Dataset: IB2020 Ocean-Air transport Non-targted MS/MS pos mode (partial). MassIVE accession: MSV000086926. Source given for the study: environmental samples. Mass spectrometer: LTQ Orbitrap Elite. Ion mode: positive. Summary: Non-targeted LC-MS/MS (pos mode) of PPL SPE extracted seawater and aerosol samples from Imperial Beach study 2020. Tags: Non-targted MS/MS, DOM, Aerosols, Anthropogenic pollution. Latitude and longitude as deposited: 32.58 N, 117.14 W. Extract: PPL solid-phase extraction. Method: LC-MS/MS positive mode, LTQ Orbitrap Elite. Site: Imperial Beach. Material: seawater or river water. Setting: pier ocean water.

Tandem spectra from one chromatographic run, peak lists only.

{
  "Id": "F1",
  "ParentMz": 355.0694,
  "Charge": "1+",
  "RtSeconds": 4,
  "peaks": [[73.0462,8],[91.0567,100],[114.0725,5],[266.9998,5],[268.9769,28],[285.0083,68],[286.9868,22],[303.0183,52],[355.0678,82]]
}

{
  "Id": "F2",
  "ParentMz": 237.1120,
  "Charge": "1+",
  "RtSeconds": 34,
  "peaks": [[54.0117,29],[61.9688,26],[137.1629,25],[143.8256,28],[146.8153,24],[151.8211,27],[156.0871,25],[183.2377,25],[190.9882,65],[192.9840,100]]
}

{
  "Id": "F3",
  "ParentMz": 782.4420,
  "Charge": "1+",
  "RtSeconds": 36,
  "peaks": [[80.9472,30],[196.8648,22],[198.8615,42],[254.8221,68],[256.8194,100],[258.8159,26],[280.8370,18],[314.7781,32],[316.7738,18],[372.7359,28]]
}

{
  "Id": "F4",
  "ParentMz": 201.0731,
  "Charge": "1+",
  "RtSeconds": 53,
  "peaks": [[145.0651,1],[145.1014,2],[159.0807,1],[173.0596,1],[173.0950,3],[177.0683,5],[183.0804,1],[184.0974,1],[195.0802,1],[201.0738,100]]
}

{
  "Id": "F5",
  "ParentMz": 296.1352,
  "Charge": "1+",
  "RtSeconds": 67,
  "peaks": [[100.9965,16],[180.1932,15],[232.0970,22],[250.0710,46],[250.1081,44],[251.1029,26],[260.0901,23],[278.0645,43],[278.1042,100],[278.1410,30]]
}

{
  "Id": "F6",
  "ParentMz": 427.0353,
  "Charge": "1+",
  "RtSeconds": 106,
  "peaks": [[244.0801,4],[269.1116,68],[271.1272,28],[283.1276,3],[285.1065,6],[299.1219,11],[300.1305,5],[363.1173,4],[409.1194,6],[427.0336,100]]
}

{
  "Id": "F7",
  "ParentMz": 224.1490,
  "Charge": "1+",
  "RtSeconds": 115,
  "peaks": [[97.0516,21],[164.0704,18],[164.1057,20],[178.0855,35],[178.1220,27],[188.1076,15],[196.0954,26],[206.0425,24],[206.0795,100],[206.1154,52]]
}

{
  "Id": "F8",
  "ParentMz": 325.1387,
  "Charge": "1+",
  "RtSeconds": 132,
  "peaks": [[224.0910,4],[279.0988,3],[279.1337,7],[289.1178,5],[293.1134,4],[293.1591,12],[307.0929,6],[307.1284,31],[308.1110,4],[325.1400,100]]
}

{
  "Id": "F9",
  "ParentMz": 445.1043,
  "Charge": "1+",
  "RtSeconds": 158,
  "peaks": [[277.0945,3],[321.1184,5],[365.1466,68],[381.1349,3],[383.1646,3],[399.1530,4],[427.1091,4],[427.1487,7],[428.1359,3],[445.1050,100]]
}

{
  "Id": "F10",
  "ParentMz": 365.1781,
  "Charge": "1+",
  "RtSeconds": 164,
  "peaks": [[347.1251,2],[347.1660,37],[365.1754,100]]
}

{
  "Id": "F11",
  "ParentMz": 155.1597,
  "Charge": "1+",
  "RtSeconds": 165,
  "peaks": [[91.0536,16],[92.0598,27],[121.0974,72],[155.1583,100]]
}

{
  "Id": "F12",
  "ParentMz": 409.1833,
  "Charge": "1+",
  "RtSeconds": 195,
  "peaks": [[345.1396,3],[349.1381,3],[363.1519,5],[373.1361,3],[377.1317,4],[377.1730,2],[391.1038,3],[391.1477,10],[391.1895,7],[409.1886,100]]
}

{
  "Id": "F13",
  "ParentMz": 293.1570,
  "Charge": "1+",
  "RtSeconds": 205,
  "peaks": [[171.1202,81],[172.1236,6],[275.1462,5],[293.1563,100]]
}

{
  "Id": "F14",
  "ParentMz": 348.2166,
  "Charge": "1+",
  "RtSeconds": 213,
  "peaks": [[149.0593,1],[167.0697,2],[201.1232,1],[288.1269,1],[302.1052,1],[302.1404,2],[330.0984,1],[330.1357,4],[330.1718,1],[348.2164,100]]
}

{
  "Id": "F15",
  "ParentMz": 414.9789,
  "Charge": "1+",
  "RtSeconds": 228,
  "peaks": [[133.0859,30],[185.0260,32],[203.0376,46],[285.6845,23],[355.1562,49],[369.1424,38],[383.1194,20],[383.1787,100],[397.1326,47],[397.1733,50]]
}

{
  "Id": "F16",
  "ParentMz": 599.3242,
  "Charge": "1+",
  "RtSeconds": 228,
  "peaks": [[54.0753,2],[86.0955,3],[180.9842,3],[214.2137,3],[215.2172,4],[260.9636,2],[529.1735,3],[555.5112,3],[581.2126,6],[599.3260,100]]
}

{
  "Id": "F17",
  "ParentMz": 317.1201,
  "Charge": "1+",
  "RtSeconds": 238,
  "peaks": [[317.1203,100],[317.1538,11]]
}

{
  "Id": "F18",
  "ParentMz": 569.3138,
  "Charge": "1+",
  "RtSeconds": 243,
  "peaks": [[63.8989,1],[152.1068,2],[164.9359,2],[213.0903,3],[247.0959,3],[321.1547,2],[410.7152,2],[498.3451,2],[519.1425,2],[569.3154,100]]
}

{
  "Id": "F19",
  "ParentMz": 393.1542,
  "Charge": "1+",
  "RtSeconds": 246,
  "peaks": [[287.1284,7],[315.1271,6],[329.1393,9],[333.1387,9],[347.1544,12],[357.1299,8],[361.1380,13],[375.1490,21],[375.1893,7],[393.1554,100]]
}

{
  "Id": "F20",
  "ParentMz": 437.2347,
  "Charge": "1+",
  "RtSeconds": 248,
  "peaks": [[373.1699,5],[375.1384,4],[387.1541,4],[391.1363,6],[401.1683,4],[405.1163,5],[405.1686,5],[419.1255,9],[419.1819,11],[437.2305,100]]
}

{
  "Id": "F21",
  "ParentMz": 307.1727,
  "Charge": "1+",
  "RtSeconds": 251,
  "peaks": [[185.1358,100],[186.1391,8],[307.1722,77]]
}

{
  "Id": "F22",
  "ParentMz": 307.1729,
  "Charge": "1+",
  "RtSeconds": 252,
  "peaks": [[185.1358,100],[186.1391,8],[307.1721,73]]
}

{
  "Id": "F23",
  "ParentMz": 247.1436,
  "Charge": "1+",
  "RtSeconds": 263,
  "peaks": [[147.0544,4],[174.0904,5],[187.1110,4],[202.1216,88],[212.1058,9],[218.1042,5],[229.1352,5],[230.1164,44],[247.1448,100]]
}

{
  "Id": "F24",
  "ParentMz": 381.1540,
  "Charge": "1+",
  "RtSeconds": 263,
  "peaks": [[275.1249,28],[299.1269,22],[317.1386,31],[321.1411,22],[331.1271,24],[335.1540,30],[345.1338,27],[349.0931,35],[349.1375,100],[363.1512,68]]
}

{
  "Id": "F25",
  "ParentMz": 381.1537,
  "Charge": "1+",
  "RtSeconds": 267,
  "peaks": [[257.1160,40],[299.1280,32],[303.1260,40],[317.1393,53],[321.1357,39],[335.1523,45],[345.1341,37],[349.0939,48],[349.1383,100],[363.1472,96]]
}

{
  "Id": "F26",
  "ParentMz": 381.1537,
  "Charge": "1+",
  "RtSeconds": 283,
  "peaks": [[257.1157,8],[289.1409,8],[303.1207,10],[317.1358,13],[335.1479,11],[345.1306,9],[349.0878,10],[349.1286,9],[363.1433,20],[381.1485,100]]
}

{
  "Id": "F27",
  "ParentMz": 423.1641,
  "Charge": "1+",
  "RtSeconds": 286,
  "peaks": [[299.1273,9],[317.1375,9],[345.1320,11],[359.1483,10],[363.1435,9],[377.1584,12],[391.1423,11],[405.1496,14],[405.1932,9],[423.1599,100]]
}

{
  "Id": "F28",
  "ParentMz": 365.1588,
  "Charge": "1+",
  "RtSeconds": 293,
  "peaks": [[245.1160,31],[259.1317,35],[287.1260,45],[301.1417,63],[305.1375,44],[319.1526,53],[329.1358,40],[333.1402,35],[347.1093,32],[347.1472,100]]
}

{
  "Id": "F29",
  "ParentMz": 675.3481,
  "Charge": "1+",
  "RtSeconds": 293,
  "peaks": [[176.1061,21],[177.1134,2],[206.1161,2],[234.1109,3],[275.0305,1],[601.3447,23],[602.3383,3],[675.3455,100]]
}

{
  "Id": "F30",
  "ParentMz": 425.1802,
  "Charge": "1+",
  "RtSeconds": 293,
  "peaks": [[109.0643,11],[333.1371,10],[343.1528,13],[351.1557,10],[363.1394,11],[381.1499,11],[389.1596,14],[393.1055,14],[407.1760,19],[425.1811,100]]
}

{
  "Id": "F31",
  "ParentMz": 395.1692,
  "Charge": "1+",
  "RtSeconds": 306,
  "peaks": [[313.1431,10],[317.1385,12],[331.1537,17],[335.1534,10],[349.1648,10],[359.1476,11],[363.1037,10],[363.1494,12],[377.1550,18],[395.1649,100]]
}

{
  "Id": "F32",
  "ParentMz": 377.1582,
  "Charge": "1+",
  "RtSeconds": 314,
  "peaks": [[271.1313,7],[299.1257,6],[313.1410,7],[317.1379,7],[331.1521,11],[341.1354,6],[345.1351,5],[359.1471,12],[359.1835,6],[377.1546,100]]
}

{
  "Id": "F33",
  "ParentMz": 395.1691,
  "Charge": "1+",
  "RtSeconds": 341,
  "peaks": [[299.1600,8],[317.1363,11],[331.1510,9],[335.1455,9],[349.1639,9],[359.1469,8],[363.1394,15],[363.2622,11],[377.1539,15],[395.1643,100]]
}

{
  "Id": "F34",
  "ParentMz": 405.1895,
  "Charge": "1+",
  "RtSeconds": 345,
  "peaks": [[327.1564,9],[341.1726,11],[345.1305,9],[359.1493,8],[359.1825,9],[361.1595,8],[369.1660,8],[387.1387,9],[387.1773,19],[405.1913,100]]
}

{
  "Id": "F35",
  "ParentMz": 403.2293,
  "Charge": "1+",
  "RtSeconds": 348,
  "peaks": [[297.1465,1],[311.1618,1],[325.1406,1],[331.2074,25],[339.1557,2],[343.1519,2],[357.1662,2],[385.1602,3],[385.2019,2],[403.2251,100]]
}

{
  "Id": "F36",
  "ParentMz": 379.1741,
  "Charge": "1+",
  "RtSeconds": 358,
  "peaks": [[259.1310,7],[301.1411,11],[315.1568,11],[319.1517,12],[333.1681,9],[343.1507,7],[347.1071,7],[347.1458,9],[361.1618,16],[379.1704,100]]
}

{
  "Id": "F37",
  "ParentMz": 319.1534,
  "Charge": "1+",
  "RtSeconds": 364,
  "peaks": [[213.1266,8],[241.1213,19],[245.0799,12],[255.1369,27],[259.1313,23],[273.1469,18],[283.1306,14],[301.1409,53],[301.1763,10],[319.1501,100]]
}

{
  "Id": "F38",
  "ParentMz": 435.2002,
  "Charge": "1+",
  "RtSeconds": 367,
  "peaks": [[329.1409,6],[329.1747,7],[353.1725,6],[357.1659,7],[375.1424,7],[391.1703,9],[403.1316,8],[417.1407,7],[417.1877,11],[435.2030,100]]
}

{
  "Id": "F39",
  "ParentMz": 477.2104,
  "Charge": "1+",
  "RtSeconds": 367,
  "peaks": [[137.0593,6],[151.0749,6],[413.1955,6],[415.2059,6],[433.1788,6],[441.1868,7],[445.1452,6],[445.1849,6],[459.1995,14],[477.2157,100]]
}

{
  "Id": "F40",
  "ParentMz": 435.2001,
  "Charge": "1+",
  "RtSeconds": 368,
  "peaks": [[329.1344,6],[329.1726,6],[357.1649,8],[371.1830,9],[391.1709,7],[399.1831,7],[403.1267,6],[403.1759,8],[417.1909,12],[435.2035,100]]
}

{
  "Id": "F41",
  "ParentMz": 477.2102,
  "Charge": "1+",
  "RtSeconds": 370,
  "peaks": [[147.0803,6],[223.0626,8],[325.1418,5],[367.1895,6],[413.1924,6],[433.1803,8],[445.1435,6],[445.1896,12],[459.2024,13],[477.2167,100]]
}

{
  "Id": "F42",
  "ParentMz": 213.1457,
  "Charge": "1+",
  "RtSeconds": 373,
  "peaks": [[135.0799,1],[153.0910,1],[157.1000,1],[167.1419,1],[171.0798,1],[171.1160,1],[185.0948,1],[185.1313,1],[195.1370,1],[213.1447,100]]
}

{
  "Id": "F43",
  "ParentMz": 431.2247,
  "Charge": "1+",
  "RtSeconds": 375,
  "peaks": [[353.1726,1],[367.1878,1],[371.1464,1],[371.1823,1],[385.2036,1],[387.1747,1],[413.1474,1],[413.1953,1],[431.2229,100]]
}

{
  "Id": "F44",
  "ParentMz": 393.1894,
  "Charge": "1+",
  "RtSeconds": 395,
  "peaks": [[315.1581,7],[329.1724,8],[333.1683,7],[343.1507,6],[357.1681,7],[361.1271,8],[361.1557,8],[375.1370,6],[375.1779,13],[393.1840,100]]
}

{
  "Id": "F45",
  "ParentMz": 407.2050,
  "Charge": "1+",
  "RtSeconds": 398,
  "peaks": [[311.1616,7],[329.1374,8],[329.1674,9],[347.1473,11],[369.1498,9],[375.1394,16],[375.1778,8],[389.1507,9],[389.1961,12],[407.2080,100]]
}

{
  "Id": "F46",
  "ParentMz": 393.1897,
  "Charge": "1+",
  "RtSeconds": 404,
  "peaks": [[273.1461,6],[315.1577,10],[329.1726,7],[333.1682,9],[347.1855,7],[357.1685,6],[361.1229,10],[361.1607,12],[375.1760,13],[393.1844,100]]
}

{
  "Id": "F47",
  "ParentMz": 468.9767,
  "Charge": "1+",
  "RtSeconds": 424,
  "peaks": [[169.0125,5],[174.0668,12],[175.0746,5],[186.0153,2],[300.9708,1],[324.0615,1],[326.9502,1],[342.0718,1],[468.9759,100]]
}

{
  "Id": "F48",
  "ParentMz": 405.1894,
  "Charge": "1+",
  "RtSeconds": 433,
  "peaks": [[267.1360,3],[299.1637,3],[341.1745,4],[345.1653,5],[359.1815,4],[361.1984,4],[373.1616,7],[387.1771,5],[387.2181,5],[405.1850,100]]
}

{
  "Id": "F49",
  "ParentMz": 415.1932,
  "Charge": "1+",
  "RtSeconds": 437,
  "peaks": [[89.0588,93],[133.0856,71],[337.1780,54],[355.1896,63],[369.2060,87],[371.1812,55],[383.1441,55],[383.1830,58],[397.1602,68],[397.2003,100]]
}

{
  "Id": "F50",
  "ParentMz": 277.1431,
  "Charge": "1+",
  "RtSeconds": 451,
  "peaks": [[189.1263,10],[193.0486,100],[199.1109,11],[203.1058,11],[217.0846,13],[217.1212,60],[231.1365,13],[245.1150,17],[259.1305,34],[259.1674,17]]
}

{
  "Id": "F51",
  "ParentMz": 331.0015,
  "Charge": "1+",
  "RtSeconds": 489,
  "peaks": [[98.9835,100],[116.9941,10],[174.9911,9],[176.9881,17],[271.1674,5],[285.1831,5],[313.1779,8]]
}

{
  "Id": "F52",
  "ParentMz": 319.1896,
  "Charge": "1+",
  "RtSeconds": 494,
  "peaks": [[185.1316,8],[199.1471,6],[227.1419,15],[245.1515,6],[259.1297,5],[259.1679,5],[273.1846,6],[287.1256,7],[301.1772,8],[319.1863,100]]
}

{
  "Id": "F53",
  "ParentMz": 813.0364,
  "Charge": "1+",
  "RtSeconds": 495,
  "peaks": [[185.0401,4],[331.0988,10],[345.1120,10],[521.2320,100],[523.2479,28]]
}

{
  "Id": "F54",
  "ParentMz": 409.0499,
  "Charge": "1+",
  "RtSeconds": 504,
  "peaks": [[95.0851,100],[119.0853,97],[133.1007,77],[145.1005,75],[149.0956,90],[173.0951,73],[239.1419,79],[267.1374,71],[363.2277,87],[391.2236,92]]
}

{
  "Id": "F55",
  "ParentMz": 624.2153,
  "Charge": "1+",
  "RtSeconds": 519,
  "peaks": [[62.0596,6],[155.0098,10],[245.2249,11],[263.2361,26],[299.2567,8],[306.2780,8],[319.2613,6],[337.2722,100],[355.2829,24],[483.1951,5]]
}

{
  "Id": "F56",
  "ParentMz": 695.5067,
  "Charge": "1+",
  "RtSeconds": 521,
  "peaks": [[112.9298,6],[121.1009,6],[163.1110,6],[168.8395,6],[184.0729,9],[207.1377,8],[209.9107,5],[460.0965,5],[692.9490,6],[695.5034,100]]
}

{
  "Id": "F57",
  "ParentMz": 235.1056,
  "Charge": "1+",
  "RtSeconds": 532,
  "peaks": [[111.0532,22],[151.0385,54],[152.0418,3],[235.1055,100]]
}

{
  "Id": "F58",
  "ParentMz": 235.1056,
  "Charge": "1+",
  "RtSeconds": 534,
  "peaks": [[111.0530,16],[151.0383,45],[235.1051,100]]
}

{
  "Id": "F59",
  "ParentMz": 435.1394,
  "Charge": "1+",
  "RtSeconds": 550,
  "peaks": [[121.1012,4],[123.0803,4],[123.1165,4],[149.0962,5],[369.0792,12],[389.1059,29],[394.1113,7],[407.1168,100],[412.1228,69],[430.1336,42]]
}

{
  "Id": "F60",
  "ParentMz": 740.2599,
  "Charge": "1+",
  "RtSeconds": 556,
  "peaks": [[132.1011,4],[400.2304,6],[440.2614,6],[574.3704,100],[575.3738,20],[576.3814,55],[577.3876,6],[578.3925,8],[612.3449,6],[740.2574,4]]
}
